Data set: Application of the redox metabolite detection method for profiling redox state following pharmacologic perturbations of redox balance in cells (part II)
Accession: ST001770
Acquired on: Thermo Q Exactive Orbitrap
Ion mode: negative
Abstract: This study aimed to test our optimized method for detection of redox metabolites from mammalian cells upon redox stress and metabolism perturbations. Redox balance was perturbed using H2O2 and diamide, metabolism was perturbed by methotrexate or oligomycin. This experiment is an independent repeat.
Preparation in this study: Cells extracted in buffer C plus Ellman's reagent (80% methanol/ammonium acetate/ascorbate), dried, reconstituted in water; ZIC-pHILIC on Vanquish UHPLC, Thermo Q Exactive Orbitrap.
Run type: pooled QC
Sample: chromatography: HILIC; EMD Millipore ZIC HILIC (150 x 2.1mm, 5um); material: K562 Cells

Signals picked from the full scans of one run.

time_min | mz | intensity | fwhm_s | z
19.05 | 188.931 | 5.0e5 | 15 | -
19.05 | 931.696 | 4.3e5 | 21 | -
19.05 | 164.964 | 3.8e5 | 28 | -
19.05 | 228.941 | 3.6e5 | 6 | -
19.05 | 269.928 | 3.2e5 | 9 | -
19.05 | 266.929 | 2.3e5 | 20 | -
19.05 | 208.954 | 2.1e5 | 13 | -
19.05 | 162.952 | 1.8e5 | 9 | -
19.05 | 389.878 | 1.8e5 | 4 | -
19.05 | 580.814 | 1.6e5 | 19 | -
19.05 | 91.639 | 1.5e5 | 9 | -
19.05 | 696.774 | 1.4e5 | 31 | -
19.05 | 262.907 | 1.3e5 | 4 | -
19.05 | 371.066 | 1.1e5 | 6 | -
19.05 | 400.833 | 1.1e5 | 6 | -
19.05 | 264.161 | 9.8e4 | 6 | -
19.05 | 286.891 | 8.0e4 | 4 | -
19.05 | 454.351 | 7.7e4 | 19 | -
19.05 | 270.921 | 7.1e4 | 4 | -
19.09 | 334.875 | 1.9e5 | 11 | -
19.09 | 228.947 | 1.7e5 | 11 | -
19.09 | 224.916 | 1.1e5 | 20 | -
19.09 | 291.895 | 1.1e5 | 9 | -
19.09 | 378.887 | 7.9e4 | 6 | -
19.09 | 412.886 | 7.2e4 | 9 | -
19.13 | 100.989 | 1.3e5 | 15 | -
19.13 | 438.866 | 1.1e5 | 10 | -
19.13 | 264.908 | 7.1e4 | 13 | -
19.13 | 304.901 | 6.7e4 | 9 | -
19.16 | 124.002 | 1.2e5 | 13 | -
19.16 | 352.863 | 8.1e4 | 5 | -
19.16 | 527.330 | 6.6e4 | 6 | -
19.16 | 436.845 | 6.5e4 | 6 | -
19.20 | 228.944 | 2.3e5 | 5 | -
19.20 | 200.957 | 1.7e5 | 22 | -
19.20 | 99.009 | 1.4e5 | 11 | -
19.20 | 222.915 | 1.4e5 | 25 | -
19.20 | 294.921 | 1.3e5 | 4 | -
19.20 | 697.110 | 1.1e5 | 4 | -
19.23 | 122.973 | 2.0e5 | 9 | -
19.23 | 860.052 | 1.3e5 | 11 | -
19.23 | 311.892 | 6.3e4 | 7 | -
19.27 | 91.022 | 8.7e5 | 45 | -
19.27 | 156.943 | 1.5e5 | 28 | -
19.27 | 873.383 | 1.4e5 | 7 | -
19.27 | 754.088 | 1.3e5 | 11 | -
19.27 | 944.026 | 1.2e5 | 7 | -
19.27 | 767.417 | 1.1e5 | 9 | -
19.27 | 845.230 | 7.6e4 | 7 | -
19.27 | 250.145 | 6.9e4 | 20 | -
19.30 | 802.741 | 1.1e5 | 9 | -
19.34 | 138.941 | 1.5e5 | 9 | -
19.38 | 91.022 | 8.3e5 | 7 | -
19.38 | 620.786 | 1.4e5 | 6 | -
19.38 | 673.770 | 1.3e5 | 7 | 1
19.38 | 130.051 | 5.8e4 | 28 | -
19.40 | 640.782 | 1.4e5 | 6 | 1
19.40 | 693.766 | 9.7e4 | 7 | 1
19.40 | 587.799 | 8.3e4 | 7 | 1
19.40 | 683.272 | 7.3e4 | 33 | 1
19.41 | 408.855 | 3.2e5 | 5 | -
19.41 | 355.873 | 3.1e5 | 7 | 1
19.41 | 628.773 | 2.6e5 | 7 | -
19.41 | 522.807 | 2.5e5 | 8 | -
19.41 | 375.870 | 1.8e5 | 5 | -
19.41 | 562.800 | 1.8e5 | 7 | -
19.41 | 648.769 | 1.2e5 | 4 | 1
19.41 | 595.786 | 9.3e4 | 4 | -
19.41 | 681.757 | 8.5e4 | 4 | -
19.41 | 575.790 | 7.7e4 | 4 | -
19.41 | 567.802 | 7.6e4 | 7 | -
19.41 | 325.185 | 6.4e4 | 16 | 1
19.43 | 656.756 | 5.7e4 | 4 | -
19.43 | 689.743 | 5.7e4 | 4 | -
19.45 | 310.878 | 7.7e5 | 8 | 1
19.45 | 416.843 | 7.2e5 | 7 | 1
19.45 | 350.871 | 6.7e5 | 8 | 1
19.45 | 456.835 | 3.9e5 | 8 | -
19.45 | 472.809 | 2.7e5 | 6 | -
19.45 | 538.780 | 2.3e5 | 6 | -
19.45 | 644.747 | 2.0e5 | 4 | -
19.45 | 424.830 | 1.9e5 | 4 | -
19.45 | 578.774 | 1.5e5 | 6 | -
19.45 | 363.860 | 1.2e5 | 5 | -
19.45 | 383.857 | 7.5e4 | 5 | -
19.45 | 636.760 | 7.0e4 | 4 | -
19.45 | 371.847 | 5.9e4 | 6 | -
19.47 | 432.816 | 4.1e5 | 7 | 1
19.47 | 660.721 | 1.3e5 | 4 | -
19.49 | 326.852 | 6.2e5 | 8 | 1
19.49 | 366.845 | 4.5e5 | 7 | -
19.49 | 488.783 | 2.0e5 | 7 | -
19.49 | 554.756 | 1.7e5 | 5 | -
19.49 | 178.934 | 1.5e5 | 13 | -
19.49 | 594.748 | 1.1e5 | 5 | -
19.49 | 676.697 | 9.4e4 | 4 | -
19.49 | 610.724 | 8.7e4 | 6 | -
19.49 | 222.924 | 6.1e4 | 11 | -
19.51 | 448.790 | 3.0e5 | 7 | -
19.51 | 570.730 | 1.6e5 | 7 | -
19.51 | 450.788 | 6.7e4 | 7 | -
19.51 | 692.670 | 6.6e4 | 4 | -
19.52 | 95.986 | 4.3e5 | 9 | -
19.52 | 382.819 | 4.2e5 | 7 | -
19.52 | 156.952 | 4.1e5 | 20 | -
19.52 | 464.764 | 3.1e5 | 7 | -
19.52 | 200.942 | 2.7e5 | 22 | -
19.52 | 504.757 | 1.9e5 | 5 | -
19.52 | 586.703 | 1.5e5 | 7 | -
19.52 | 384.817 | 9.1e4 | 5 | -
19.52 | 522.728 | 7.2e4 | 7 | -
19.52 | 626.697 | 6.6e4 | 5 | -
19.52 | 304.870 | 6.4e4 | 8 | -
19.52 | 506.755 | 5.9e4 | 5 | -
19.52 | 564.722 | 5.9e4 | 6 | -
19.52 | 588.702 | 5.7e4 | 7 | -
19.54 | 342.826 | 7.2e5 | 10 | 1
19.54 | 520.730 | 1.4e5 | 8 | -
19.54 | 466.762 | 7.8e4 | 8 | -
19.56 | 182.931 | 9.8e5 | 22 | -
19.56 | 398.793 | 4.0e5 | 11 | 1
19.56 | 480.738 | 3.2e5 | 11 | 1
19.56 | 536.704 | 1.8e5 | 11 | -
19.56 | 602.677 | 1.3e5 | 8 | -
19.56 | 604.676 | 9.3e4 | 5 | -
19.56 | 116.955 | 8.8e4 | 9 | -
19.56 | 538.702 | 8.2e4 | 10 | -
19.56 | 222.891 | 7.5e4 | 12 | -
19.58 | 618.653 | 1.7e5 | 9 | 1
19.58 | 580.695 | 8.5e4 | 10 | -
19.60 | 139.976 | 9.6e5 | 9 | -
19.60 | 184.930 | 7.9e4 | 20 | -
19.60 | 756.565 | 7.2e4 | 11 | -
19.63 | 320.844 | 3.0e5 | 20 | 1
19.63 | 416.764 | 2.9e5 | 18 | -
19.63 | 596.669 | 2.2e5 | 24 | 1
19.63 | 111.009 | 1.7e5 | 83 | -
19.63 | 458.756 | 1.7e5 | 17 | -
19.63 | 420.801 | 9.3e4 | 18 | -
19.63 | 115.040 | 8.7e4 | 48 | -
19.63 | 220.147 | 7.0e4 | 22 | -
19.63 | 418.763 | 6.1e4 | 14 | -
19.63 | 558.714 | 5.7e4 | 7 | -
19.67 | 91.022 | 8.4e5 | 20 | -
19.67 | 414.767 | 7.7e5 | 21 | -
19.67 | 496.712 | 5.5e5 | 23 | 1
19.67 | 278.852 | 4.8e5 | 20 | 1
19.67 | 116.955 | 1.9e5 | 11 | -
19.67 | 172.917 | 1.7e5 | 55 | -
19.67 | 872.498 | 9.1e4 | 28 | -
19.70 | 260.906 | 3.1e5 | 21 | -
19.70 | 634.626 | 2.3e5 | 34 | 1
19.70 | 161.953 | 2.1e5 | 26 | -
19.70 | 116.956 | 1.9e5 | 17 | -
19.70 | 378.770 | 1.8e5 | 17 | -
19.70 | 552.678 | 1.8e5 | 23 | -
19.70 | 116.963 | 1.7e5 | 26 | -
19.70 | 888.471 | 1.3e5 | 24 | -
19.70 | 714.600 | 1.3e5 | 24 | -
19.70 | 232.905 | 1.2e5 | 17 | -
19.70 | 434.736 | 1.2e5 | 15 | -
19.70 | 910.453 | 9.2e4 | 30 | -
19.70 | 912.451 | 9.1e4 | 7 | -
19.70 | 616.641 | 8.2e4 | 16 | -
19.70 | 322.842 | 8.0e4 | 15 | -
19.70 | 460.755 | 7.2e4 | 10 | -
19.70 | 242.895 | 7.1e4 | 11 | -
19.70 | 654.597 | 6.8e4 | 18 | -
19.70 | 774.540 | 6.7e4 | 35 | -
19.70 | 636.688 | 6.6e4 | 16 | -
19.72 | 310.838 | 7.4e4 | 14 | -
19.74 | 216.916 | 9.3e5 | 22 | -
19.74 | 74.968 | 6.3e5 | 17 | -
19.74 | 172.926 | 4.2e5 | 22 | -
19.74 | 240.858 | 3.1e5 | 20 | -
19.74 | 568.653 | 2.5e5 | 19 | 1
19.74 | 236.874 | 1.5e5 | 17 | -
19.74 | 218.914 | 1.5e5 | 20 | -
19.74 | 674.646 | 1.2e5 | 17 | -
19.74 | 162.954 | 1.1e5 | 26 | -
19.74 | 314.851 | 1.1e5 | 30 | -
19.74 | 236.851 | 9.7e4 | 13 | -
19.74 | 141.974 | 7.5e4 | 28 | -
19.74 | 116.967 | 6.8e4 | 9 | -
19.74 | 696.628 | 5.9e4 | 20 | -
19.74 | 202.902 | 5.8e4 | 15 | -
19.76 | 436.774 | 8.8e5 | 16 | 1
19.76 | 474.730 | 6.5e5 | 17 | -
19.76 | 612.645 | 4.5e5 | 20 | -
19.76 | 650.600 | 3.2e5 | 21 | 1
19.76 | 476.728 | 2.7e5 | 17 | 1
19.76 | 538.728 | 8.2e4 | 16 | -
19.78 | 298.862 | 4.8e5 | 16 | -
19.78 | 254.872 | 4.1e5 | 19 | -
19.78 | 574.687 | 2.0e5 | 15 | 1
19.78 | 177.932 | 2.0e5 | 20 | -
19.78 | 516.682 | 1.6e5 | 14 | -
19.78 | 712.602 | 1.4e5 | 22 | -
19.78 | 790.513 | 1.2e5 | 20 | -
19.78 | 392.785 | 1.2e5 | 17 | -
19.78 | 398.819 | 1.2e5 | 14 | -
19.78 | 340.814 | 1.1e5 | 13 | -
19.78 | 752.558 | 1.1e5 | 22 | -
19.78 | 734.584 | 1.0e5 | 33 | -
19.78 | 300.860 | 1.0e5 | 17 | -
19.78 | 97.984 | 9.4e4 | 22 | -
19.78 | 772.541 | 8.6e4 | 31 | -
19.78 | 256.870 | 8.5e4 | 12 | -
19.78 | 852.515 | 7.0e4 | 17 | -
19.78 | 396.797 | 6.6e4 | 16 | -
19.78 | 676.645 | 6.3e4 | 17 | -
19.78 | 440.770 | 6.0e4 | 12 | -
19.78 | 692.593 | 5.9e4 | 25 | -
19.78 | 272.838 | 5.8e4 | 14 | -
19.81 | 162.948 | 5.9e5 | 26 | -
19.81 | 614.643 | 2.9e5 | 19 | -
19.81 | 536.730 | 2.0e5 | 18 | -
19.81 | 570.651 | 1.8e5 | 17 | 1
19.81 | 296.824 | 1.6e5 | 16 | -
19.81 | 750.560 | 1.6e5 | 20 | -
19.81 | 254.863 | 1.2e5 | 47 | -
19.81 | 236.871 | 1.2e5 | 19 | -
19.81 | 554.678 | 1.1e5 | 25 | -
19.81 | 928.424 | 1.0e5 | 20 | -
19.81 | 926.426 | 9.7e4 | 20 | -
19.81 | 890.469 | 9.6e4 | 20 | -
19.81 | 116.965 | 9.0e4 | 13 | -
19.81 | 210.882 | 6.9e4 | 22 | -
19.81 | 174.924 | 6.8e4 | 22 | -
19.85 | 788.514 | 1.2e5 | 17 | -
19.85 | 134.970 | 6.7e4 | 26 | -
19.85 | 160.942 | 5.8e4 | 9 | -
19.89 | 874.495 | 6.5e4 | 33 | -
19.96 | 150.960 | 6.1e4 | 11 | -
20.00 | 94.993 | 3.9e5 | 33 | -
20.07 | 154.062 | 5.9e4 | 66 | -
20.12 | 221.155 | 9.2e4 | 35 | -
20.14 | 235.122 | 3.3e5 | 73 | -
20.18 | 480.738 | 1.8e5 | 15 | -
20.18 | 224.166 | 7.3e4 | 33 | -
20.18 | 520.731 | 6.2e4 | 17 | -
20.20 | 536.705 | 8.1e4 | 18 | -
20.21 | 100.986 | 4.5e5 | 37 | -
20.21 | 342.826 | 2.9e5 | 21 | 1
20.21 | 73.030 | 2.6e5 | 46 | -
20.21 | 398.793 | 2.0e5 | 18 | -
20.21 | 129.019 | 1.8e5 | 105 | -
20.21 | 602.677 | 5.8e4 | 14 | -
20.25 | 94.981 | 7.1e5 | 9 | -
20.29 | 382.819 | 1.4e5 | 20 | -
20.29 | 464.764 | 1.1e5 | 15 | -
20.32 | 260.880 | 3.5e5 | 22 | -
20.32 | 298.877 | 8.5e4 | 21 | -
20.32 | 256.864 | 5.8e4 | 20 | -
20.36 | 448.790 | 6.4e4 | 22 | -
20.40 | 94.981 | 6.8e5 | 33 | -
20.40 | 94.993 | 5.9e5 | 15 | -
20.40 | 143.108 | 4.6e5 | 9 | -
20.40 | 121.030 | 2.9e5 | 89 | -
20.40 | 326.852 | 1.7e5 | 25 | -
20.43 | 91.022 | 8.0e5 | 11 | -
20.45 | 238.889 | 8.4e4 | 31 | -
20.47 | 244.906 | 2.8e5 | 35 | -
20.47 | 366.845 | 9.6e4 | 22 | -
20.47 | 216.931 | 6.2e4 | 37 | -
20.47 | 432.816 | 5.8e4 | 18 | -
20.58 | 94.993 | 6.1e5 | 15 | -
20.58 | 143.108 | 4.5e5 | 9 | -
20.58 | 282.903 | 8.6e4 | 39 | -
20.69 | 143.108 | 4.3e5 | 7 | -
20.76 | 121.030 | 3.7e5 | 20 | -
20.76 | 89.024 | 3.2e5 | 157 | -
20.76 | 111.009 | 1.3e5 | 26 | -
20.87 | 143.108 | 4.5e5 | 11 | -
20.87 | 122.968 | 2.6e5 | 37 | -
20.87 | 89.024 | 2.6e5 | 9 | -
20.91 | 90.971 | 2.7e5 | 57 | -
